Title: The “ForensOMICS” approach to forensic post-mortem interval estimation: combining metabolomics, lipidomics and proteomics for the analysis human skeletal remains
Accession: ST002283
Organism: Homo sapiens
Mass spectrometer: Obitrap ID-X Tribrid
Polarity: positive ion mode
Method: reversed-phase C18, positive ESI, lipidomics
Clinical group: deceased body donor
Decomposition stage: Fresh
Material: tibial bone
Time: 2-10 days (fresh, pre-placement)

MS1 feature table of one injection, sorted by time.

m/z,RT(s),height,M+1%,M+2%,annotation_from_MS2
708.514,24,2.3e6,-,-,
681.998,35,4.0e6,-,-,
645.467,35,3.2e6,-,-,
769.548,35,3.1e6,86,-,
702.538,35,2.7e6,-,-,
791.561,35,2.4e6,87,-,
813.574,35,2.0e6,96,-,
513.844,43,2.1e6,-,-,
523.002,91,1.9e6,62,-,
731.460,93,2.8e6,66,-,
753.473,93,2.1e6,68,-,
775.486,93,2.0e6,87,-,
687.433,94,3.1e6,56,-,
665.421,94,3.0e6,59,-,
643.407,94,3.0e6,53,-,
709.447,94,2.7e6,78,-,
537.678,94,2.2e6,-,-,
621.394,94,2.2e6,36,-,
599.381,94,2.2e6,54,-,
522.204,97,3.1e6,23,-,
564.360,97,3.5e6,22,-,C24H54NO13+
608.386,97,2.4e6,29,-,C26H58NO14+
520.334,98,4.2e6,25,-,
476.308,99,4.5e6,27,-,
388.256,99,5.1e6,14,-,
432.281,99,4.8e6,22,-,
365.107,99,3.1e6,12,-,
437.237,101,2.8e6,24,-,
393.211,101,2.7e6,25,-,
481.263,101,2.5e6,21,-,
645.402,103,2.3e6,61,-,
557.349,103,4.1e6,61,-,
579.363,103,3.6e6,58,-,
623.389,103,3.1e6,67,-,
601.376,103,2.9e6,70,-,
1052.637,103,2.1e6,53,-,
667.416,103,1.9e6,52,-,
1008.611,104,1.9e6,67,21,
535.336,104,3.8e6,67,-,
491.311,105,3.6e6,56,-,
